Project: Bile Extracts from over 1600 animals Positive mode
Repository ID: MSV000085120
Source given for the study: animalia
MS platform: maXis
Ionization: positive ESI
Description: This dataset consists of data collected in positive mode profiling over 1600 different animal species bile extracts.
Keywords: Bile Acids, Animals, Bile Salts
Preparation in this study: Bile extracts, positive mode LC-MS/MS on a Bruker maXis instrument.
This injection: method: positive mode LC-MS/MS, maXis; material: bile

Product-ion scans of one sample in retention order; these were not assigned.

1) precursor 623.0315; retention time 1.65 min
strong (>30%): 477.988 540.005 558.017 623.031
medium (5-30%): 393.973 413.978 415.974 455.986 475.994 541.011

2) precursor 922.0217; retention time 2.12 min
strong (>30%): 922.012
medium (5-30%): 152.045 287.072 301.144 527.098 789.958

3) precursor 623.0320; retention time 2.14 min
strong (>30%): 477.989 540.006 558.017 623.031
medium (5-30%): 393.969 413.975 415.974 455.985 475.991 541.001

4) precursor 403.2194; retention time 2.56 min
strong (>30%): 201.125
medium (5-30%): 114.074 116.076 141.088 156.100 159.071 183.105 202.117 232.061 239.151

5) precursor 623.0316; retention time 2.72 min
strong (>30%): 477.990 540.005 558.014 623.031
medium (5-30%): 393.971 413.977 415.973 455.988 475.990 541.009

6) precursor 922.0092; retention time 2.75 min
strong (>30%): 922.005
medium (5-30%): 300.993 301.071 301.135 302.068 303.077 377.126 390.106 395.193 433.091

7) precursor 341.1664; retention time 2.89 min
strong (>30%): 138.055 180.066
medium (5-30%): 126.088 152.071 181.049 181.073 198.076 327.067
weak (<5%): 110.069 114.072

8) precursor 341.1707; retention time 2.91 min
strong (>30%): 180.066
medium (5-30%): 138.057 152.070 181.064 198.080 199.081
weak (<5%): 193.117

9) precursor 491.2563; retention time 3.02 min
strong (>30%): 366.240 491.257
medium (5-30%): 364.226 367.248 489.230
weak (<5%): 126.026 195.114 333.215 473.224 473.259

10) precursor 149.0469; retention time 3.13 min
strong (>30%): 133.012 134.013

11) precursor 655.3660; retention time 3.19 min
strong (>30%): 185.168 199.109 213.164 217.120 314.172
medium (5-30%): 171.117 200.114 227.101 296.156 342.200

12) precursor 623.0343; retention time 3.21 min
strong (>30%): 477.989 540.007 558.015 623.031
medium (5-30%): 393.970 413.977 415.972 455.986 475.992 541.011

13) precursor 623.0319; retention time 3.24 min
strong (>30%): 477.988 540.005 558.018 623.033
medium (5-30%): 331.953 393.969 413.977 415.974 455.989 475.994

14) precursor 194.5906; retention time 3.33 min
strong (>30%): 126.094 135.047 174.080 186.066
medium (5-30%): 136.059 149.059 164.079 174.051 179.063 188.067

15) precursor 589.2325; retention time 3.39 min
strong (>30%): 466.295 530.189 548.199 566.210
medium (5-30%): 467.294 531.198 550.213 567.215 568.211 573.305

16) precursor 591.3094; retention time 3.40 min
strong (>30%): 466.295 591.310
medium (5-30%): 467.294 516.214 534.222 552.231 553.235 566.209 570.239 572.266

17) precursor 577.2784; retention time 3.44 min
strong (>30%): 482.222 483.226 484.225 500.228 501.231 502.240 518.240 520.255 536.248 554.260

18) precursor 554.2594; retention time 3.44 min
strong (>30%): 482.220 483.221 500.227 516.212 518.236 536.241 551.275 552.232 552.279 554.259

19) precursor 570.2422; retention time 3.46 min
strong (>30%): 570.240
medium (5-30%): 516.207 518.239 534.215 536.252 550.214 551.221 552.230 554.263 568.224

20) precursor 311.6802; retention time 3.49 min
strong (>30%): 126.025
medium (5-30%): 110.078 125.997 199.999 218.000 272.980 297.131 298.124 299.139 303.142

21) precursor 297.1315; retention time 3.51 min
strong (>30%): 199.990 250.939
medium (5-30%): 114.067 126.024 159.120 163.970 176.933 214.912 217.996 222.945

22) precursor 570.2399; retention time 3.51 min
strong (>30%): 570.239
medium (5-30%): 516.207 532.205 534.217 550.218 551.211 552.230 553.234 568.206
weak (<5%): 554.236

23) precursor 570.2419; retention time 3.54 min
strong (>30%): 570.240
medium (5-30%): 552.229 553.235 568.227
weak (<5%): 498.200 516.204 532.210 534.217 535.225 550.219

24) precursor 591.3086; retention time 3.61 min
strong (>30%): 466.292 591.308
medium (5-30%): 467.299 534.219 552.231 570.237 588.253
weak (<5%): 553.224 573.302 589.250

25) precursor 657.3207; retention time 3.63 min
strong (>30%): 657.321
medium (5-30%): 208.068 532.307 639.315
weak (<5%): 129.105 198.094 260.198 514.298 532.204 533.315

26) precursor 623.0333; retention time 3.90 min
strong (>30%): 477.990 540.006 558.019 623.032
medium (5-30%): 331.953 393.969 413.977 415.971 455.987 475.996

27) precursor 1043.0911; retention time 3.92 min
strong (>30%): 462.266 480.277 498.285 516.297 538.281
medium (5-30%): 499.288 517.301 539.284 1031.597 1032.599

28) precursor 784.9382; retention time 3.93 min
strong (>30%): 462.264 480.274 516.297 538.279
medium (5-30%): 337.249 463.269 481.279 498.285 520.271 539.281

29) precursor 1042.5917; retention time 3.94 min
strong (>30%): 480.276 498.287 516.299 517.302 538.278 1031.599
medium (5-30%): 462.266 499.290 539.283 1032.601

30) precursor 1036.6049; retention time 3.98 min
strong (>30%): 462.266 463.269 464.267 480.276 481.280 498.287 499.290 516.297 517.301 518.299

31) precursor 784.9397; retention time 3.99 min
strong (>30%): 462.266 480.276 516.296 538.278 539.284
medium (5-30%): 337.247 463.273 481.279 498.290 520.266

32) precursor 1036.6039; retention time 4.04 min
strong (>30%): 462.266 463.269 464.267 480.276 481.279 498.287 499.290 516.297 517.301 518.299

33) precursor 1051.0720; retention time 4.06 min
strong (>30%): 462.265 480.277 498.289 516.300 538.281
medium (5-30%): 463.267 499.286 517.305 539.286 1031.599

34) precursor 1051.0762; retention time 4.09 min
strong (>30%): 462.266 480.277 498.286 516.297 517.304 538.281
medium (5-30%): 481.285 499.294 539.278 1031.586

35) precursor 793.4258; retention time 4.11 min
strong (>30%): 462.264 480.279
medium (5-30%): 337.254 463.274 464.271 481.279 498.285 516.299 517.302 538.288

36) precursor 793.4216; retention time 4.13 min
strong (>30%): 462.265 480.274 498.287 516.294
medium (5-30%): 337.251 463.267 481.282 499.297 517.309 538.290

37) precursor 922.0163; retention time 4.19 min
strong (>30%): 462.265 463.269 480.275 922.010
medium (5-30%): 337.249 338.254 481.283 498.279 499.293 516.299

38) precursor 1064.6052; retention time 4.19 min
strong (>30%): 462.268 463.271 480.277 498.291 516.302
medium (5-30%): 337.242 480.215 481.271 499.303 517.301

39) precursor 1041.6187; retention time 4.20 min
strong (>30%): 480.277 498.286 516.298 538.280
medium (5-30%): 462.266 517.300 539.282 1031.595 1032.599 1033.598

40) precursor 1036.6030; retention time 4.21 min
strong (>30%): 462.265 463.269 464.267 480.277 481.280 498.286 499.290 516.298 517.301
medium (5-30%): 518.299

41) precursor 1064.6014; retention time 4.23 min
strong (>30%): 462.266 463.272 480.274 498.287 516.300
medium (5-30%): 337.247 464.260 481.285 499.291 517.299

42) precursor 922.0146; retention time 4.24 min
strong (>30%): 462.268 480.273 922.015
medium (5-30%): 337.250 462.164 463.271 481.280 498.285 499.288 516.300

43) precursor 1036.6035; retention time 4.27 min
strong (>30%): 462.266 463.269 464.267 480.277 481.279 498.287 499.290 516.298 517.301 518.299

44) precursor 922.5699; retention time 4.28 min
strong (>30%): 462.264 480.275
medium (5-30%): 337.254 463.270 464.272 481.281 498.287 499.289 516.297 517.302

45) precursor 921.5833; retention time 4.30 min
strong (>30%): 462.267 480.275 498.283
medium (5-30%): 337.252 406.295 463.267 481.279 499.297 516.301 517.305

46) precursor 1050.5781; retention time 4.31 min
strong (>30%): 480.276 516.299 538.283
medium (5-30%): 462.268 498.287 499.293 517.303 518.297 539.282 1031.597

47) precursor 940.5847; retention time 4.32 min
strong (>30%): 462.265 463.269 480.277 498.286 516.299
medium (5-30%): 337.253 338.253 481.280 499.288 517.300

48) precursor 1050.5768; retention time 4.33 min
strong (>30%): 498.284 516.299 538.284
medium (5-30%): 462.267 463.273 480.278 517.301 539.282 1031.591 1032.594

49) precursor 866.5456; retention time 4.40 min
strong (>30%): 462.266 480.278
medium (5-30%): 337.252 463.270 464.265 481.278 498.286 499.288 516.296 517.296

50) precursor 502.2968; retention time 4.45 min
strong (>30%): 145.103 157.105 159.120 171.120 197.134 211.148 225.164 251.178 377.283 502.293

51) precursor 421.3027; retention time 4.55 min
strong (>30%): 325.253 343.259 368.253
medium (5-30%): 201.164 213.163 307.239 324.268 326.253 342.280 386.263

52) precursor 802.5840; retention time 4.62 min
strong (>30%): 337.252 341.246 354.278 359.257 372.288 408.308
medium (5-30%): 355.277 373.292 390.298 409.313

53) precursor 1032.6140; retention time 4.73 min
strong (>30%): 464.281 465.285
medium (5-30%): 208.066 466.284 482.293 483.298 500.303 501.306
weak (<5%): 480.276

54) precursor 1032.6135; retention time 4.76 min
strong (>30%): 464.281
medium (5-30%): 465.284 466.283 482.291 483.295 500.301 501.308
weak (<5%): 622.033

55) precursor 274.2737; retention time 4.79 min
strong (>30%): 274.271
medium (5-30%): 102.099 106.083 145.107 185.129 195.141 254.003 256.257 257.265 272.207

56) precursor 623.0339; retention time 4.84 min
strong (>30%): 477.988 540.006 558.014 623.034
medium (5-30%): 393.970 413.975 415.971 455.987 475.994 541.008

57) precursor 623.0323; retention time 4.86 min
strong (>30%): 477.987 540.006 623.032
medium (5-30%): 331.953 393.970 413.974 415.973 455.987 475.993 558.017

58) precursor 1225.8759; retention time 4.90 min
strong (>30%): 373.272
medium (5-30%): 355.262 356.264 374.275 391.282 799.571 817.583 818.586
weak (<5%): 392.288 800.579

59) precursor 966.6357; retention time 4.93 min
strong (>30%): 504.312 505.314 522.322 523.328
medium (5-30%): 379.298 502.298 506.312 520.308 524.326 540.329

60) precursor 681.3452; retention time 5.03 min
strong (>30%): 337.251 462.266 463.276
medium (5-30%): 126.021 199.146 208.068 227.145 319.228 319.250 338.255

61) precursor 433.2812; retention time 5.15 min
strong (>30%): 137.048
medium (5-30%): 107.086 138.048 173.133 183.083 213.162 255.210 355.263 413.309 431.277

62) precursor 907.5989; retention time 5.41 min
strong (>30%): 355.261 373.272 383.329 463.284 481.296
medium (5-30%): 356.266 384.334 401.340 464.290 482.300

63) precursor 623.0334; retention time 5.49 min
strong (>30%): 477.987 540.004 558.016 623.034
medium (5-30%): 393.971 413.971 415.971 455.988 475.990 541.009

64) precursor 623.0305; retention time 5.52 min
strong (>30%): 477.987 540.006 558.017 623.031
medium (5-30%): 331.958 393.970 413.975 415.971 455.989 475.994

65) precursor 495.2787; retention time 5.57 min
strong (>30%): 104.111 184.074
medium (5-30%): 173.099 185.080 211.147 339.267 379.297 397.306 419.227 477.262

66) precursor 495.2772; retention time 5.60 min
strong (>30%): 184.075
medium (5-30%): 104.110 169.103 173.099 183.117 209.124 210.139 211.141 379.301 397.305

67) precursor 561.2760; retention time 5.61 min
strong (>30%): 140.071 142.924 142.941 148.007 184.080 526.298 528.301
medium (5-30%): 133.110 223.110 404.179

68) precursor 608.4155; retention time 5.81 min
strong (>30%): 130.052 148.062 172.062 190.072
medium (5-30%): 102.058 144.069 191.079

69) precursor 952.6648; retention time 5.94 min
strong (>30%): 459.242 518.318
medium (5-30%): 104.109 184.077 397.265 440.307 460.249 462.270 496.334 519.323

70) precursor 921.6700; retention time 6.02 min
strong (>30%): 482.358
medium (5-30%): 104.111 483.363 484.365
weak (<5%): 184.074

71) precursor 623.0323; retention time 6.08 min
strong (>30%): 477.990 540.005 558.015 623.031
medium (5-30%): 331.954 393.970 415.970 455.988 475.993 541.003

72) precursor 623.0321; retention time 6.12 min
strong (>30%): 393.969 477.989 540.006 558.017 623.031
medium (5-30%): 331.954 415.971 455.986 475.995 541.004

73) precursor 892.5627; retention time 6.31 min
strong (>30%): 462.265 480.273
medium (5-30%): 323.236 337.250 341.244 463.269 464.269 481.280 498.282 516.303

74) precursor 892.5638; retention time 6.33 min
strong (>30%): 462.267 463.269 480.275
medium (5-30%): 323.238 337.254 341.246 341.300 355.262 481.275 498.289

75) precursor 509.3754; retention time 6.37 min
strong (>30%): 104.111 184.074
medium (5-30%): 104.056 125.000 185.081 313.276 509.377
weak (<5%): 264.273 341.260 341.307

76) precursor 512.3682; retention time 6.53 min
strong (>30%): 104.109 184.075
medium (5-30%): 98.988 105.113 125.002 155.011 510.389
weak (<5%): 104.078 185.076

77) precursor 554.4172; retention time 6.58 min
strong (>30%): 104.111 125.003 184.073 198.974 463.212 554.412
medium (5-30%): 140.062 148.004 216.001 551.359

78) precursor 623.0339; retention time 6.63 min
strong (>30%): 265.008 283.018 341.305 393.971 443.250 475.995 477.990 540.008 558.019 623.034

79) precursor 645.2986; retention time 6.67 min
strong (>30%): 286.991 465.234 466.233
medium (5-30%): 268.984 287.996 305.002 645.303
weak (<5%): 286.917 467.241

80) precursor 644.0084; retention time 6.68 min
strong (>30%): 286.989 465.234
medium (5-30%): 287.986 304.992 465.142 466.237
weak (<5%): 184.075 483.247

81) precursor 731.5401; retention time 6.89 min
strong (>30%): 184.075 377.265
medium (5-30%): 378.260
weak (<5%): 377.146 377.188

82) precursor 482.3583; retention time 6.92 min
strong (>30%): 104.110 184.075
medium (5-30%): 105.104 111.086 125.006 152.061 185.064 308.336 341.311 480.389

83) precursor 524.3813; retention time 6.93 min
strong (>30%): 104.112 184.074 341.304
medium (5-30%): 105.112 125.011 184.016 184.039 237.093 258.112 341.264

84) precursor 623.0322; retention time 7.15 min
strong (>30%): 477.990 540.006 623.030
medium (5-30%): 331.952 393.969 413.979 415.971 455.989 475.998 558.013

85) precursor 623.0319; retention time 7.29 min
strong (>30%): 477.983 540.005 623.031
medium (5-30%): 393.972 413.976 415.968 455.986 475.993 541.008 558.015

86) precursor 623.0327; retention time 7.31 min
strong (>30%): 477.990 540.004 558.017 623.035
medium (5-30%): 331.956 393.969 413.971 415.968 455.989 475.995

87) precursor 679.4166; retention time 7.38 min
strong (>30%): 679.418
medium (5-30%): 184.073 200.954 264.259 325.211 339.286
weak (<5%): 238.076 343.193 349.207 351.240

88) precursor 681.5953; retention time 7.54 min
strong (>30%): 365.298
medium (5-30%): 312.182 339.289 340.307 341.172 366.254 366.303
weak (<5%): 339.223 367.322

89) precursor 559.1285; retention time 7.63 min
strong (>30%): 559.132
medium (5-30%): 225.052
weak (<5%): 223.057 224.057 226.050 227.042 287.012 301.055 302.052 357.076

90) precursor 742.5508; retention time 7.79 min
strong (>30%): 184.074 601.515
medium (5-30%): 135.122 164.014 200.952 263.238 381.301 382.296 602.490 602.524

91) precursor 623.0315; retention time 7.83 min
strong (>30%): 477.979 540.007 558.011 623.035
medium (5-30%): 393.969 413.977 415.975 455.987 475.997 540.999

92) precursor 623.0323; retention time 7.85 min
strong (>30%): 393.965 477.988 540.005 558.019 623.033
medium (5-30%): 331.951 415.976 455.991 475.990 541.013

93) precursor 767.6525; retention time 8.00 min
strong (>30%): 367.316
medium (5-30%): 184.074 368.318

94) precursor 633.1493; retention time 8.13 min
strong (>30%): 633.147
weak (<5%): 158.969 223.058 225.048 226.053 226.954 300.064 301.060 356.068 357.068

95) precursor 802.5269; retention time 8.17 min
strong (>30%): 184.076 413.262
medium (5-30%): 146.986 185.074 301.143 395.263 414.270 462.264 484.254 502.257

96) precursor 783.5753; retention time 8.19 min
strong (>30%): 184.075 393.297
medium (5-30%): 185.074 394.299 413.263 414.269
weak (<5%): 393.219

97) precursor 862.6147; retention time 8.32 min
strong (>30%): 184.072 264.267
medium (5-30%): 252.271 264.232 265.268 282.282 502.500 520.448 520.500 521.494

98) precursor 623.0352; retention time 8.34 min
strong (>30%): 393.971 475.996 477.987 540.008 623.034
medium (5-30%): 331.955 413.978 415.972 541.014 558.014

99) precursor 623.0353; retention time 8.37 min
strong (>30%): 477.991 540.006 558.018 623.027
medium (5-30%): 309.949 393.976 413.973 415.973 455.987 475.988

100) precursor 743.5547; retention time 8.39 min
strong (>30%): 184.074 200.953
medium (5-30%): 158.966 164.009 558.490 559.486 560.498 601.502 605.495 684.480

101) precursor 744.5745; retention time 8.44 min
strong (>30%): 184.074 682.479 741.542
medium (5-30%): 185.078 200.953 336.923 558.488 683.485 740.564 742.583

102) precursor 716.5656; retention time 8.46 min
strong (>30%): 184.074 264.267
medium (5-30%): 252.269 253.272 265.270 282.277 506.494 518.491 519.498 536.502

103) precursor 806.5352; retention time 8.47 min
strong (>30%): 184.074 738.546 739.552
medium (5-30%): 146.981 558.495 621.478 738.381 739.470 740.557 741.546

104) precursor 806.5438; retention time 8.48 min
strong (>30%): 184.075 738.537 739.545
medium (5-30%): 146.991 185.085 270.976 558.495 621.479 738.413 740.572

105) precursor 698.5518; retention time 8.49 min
strong (>30%): 184.074
medium (5-30%): 264.267 337.270
weak (<5%): 226.948

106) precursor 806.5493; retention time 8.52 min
strong (>30%): 184.074 738.549
medium (5-30%): 146.985 158.970 200.952 226.954 621.473 623.490 738.484 739.561

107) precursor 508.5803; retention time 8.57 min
strong (>30%): 508.574
medium (5-30%): 135.006 184.077 184.893 242.837 291.196
weak (<5%): 255.850 284.330 303.204 506.228

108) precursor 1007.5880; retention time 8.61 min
strong (>30%): 939.602 940.611
medium (5-30%): 226.948 738.497 938.575 939.452 940.492 941.361 941.604 942.588

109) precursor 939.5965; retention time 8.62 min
strong (>30%): 939.600
weak (<5%): 184.069 200.956 226.916 226.951 362.936 661.397 662.412 738.539 937.593

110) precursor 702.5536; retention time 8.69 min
strong (>30%): 184.074
medium (5-30%): 185.075 226.955 264.263 337.275 561.520
weak (<5%): 158.967

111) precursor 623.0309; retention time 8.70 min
strong (>30%): 393.971 477.990 540.009 558.022 623.035
medium (5-30%): 226.953 309.949 351.960 455.984 475.990

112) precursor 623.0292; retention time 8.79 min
strong (>30%): 477.992 540.006 623.037
medium (5-30%): 226.950 393.970 415.977 476.002 539.942 541.003 558.017

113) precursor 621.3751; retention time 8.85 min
strong (>30%): 313.179 553.388
medium (5-30%): 263.196 314.182 315.174 455.987 540.007 554.391 558.024

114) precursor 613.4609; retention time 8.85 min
strong (>30%): 313.179 553.389
medium (5-30%): 105.002 263.199 314.177 554.373 554.412 555.392
weak (<5%): 315.189 553.302

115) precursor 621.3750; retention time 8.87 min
strong (>30%): 313.178 553.386
medium (5-30%): 263.200 314.178 315.171 477.990 540.003 554.390 555.395 558.016

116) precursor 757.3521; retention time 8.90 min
strong (>30%): 158.965 226.948 313.179 553.391
medium (5-30%): 184.073 230.247 263.191 314.177 315.178 554.398

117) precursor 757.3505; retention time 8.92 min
strong (>30%): 158.967 226.951 313.181 553.388
medium (5-30%): 184.076 313.131 314.186 315.185 554.386 555.388

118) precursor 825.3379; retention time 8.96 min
strong (>30%): 226.951 313.181 553.389
medium (5-30%): 158.966 184.072 216.928 263.198 542.268 554.396 555.380
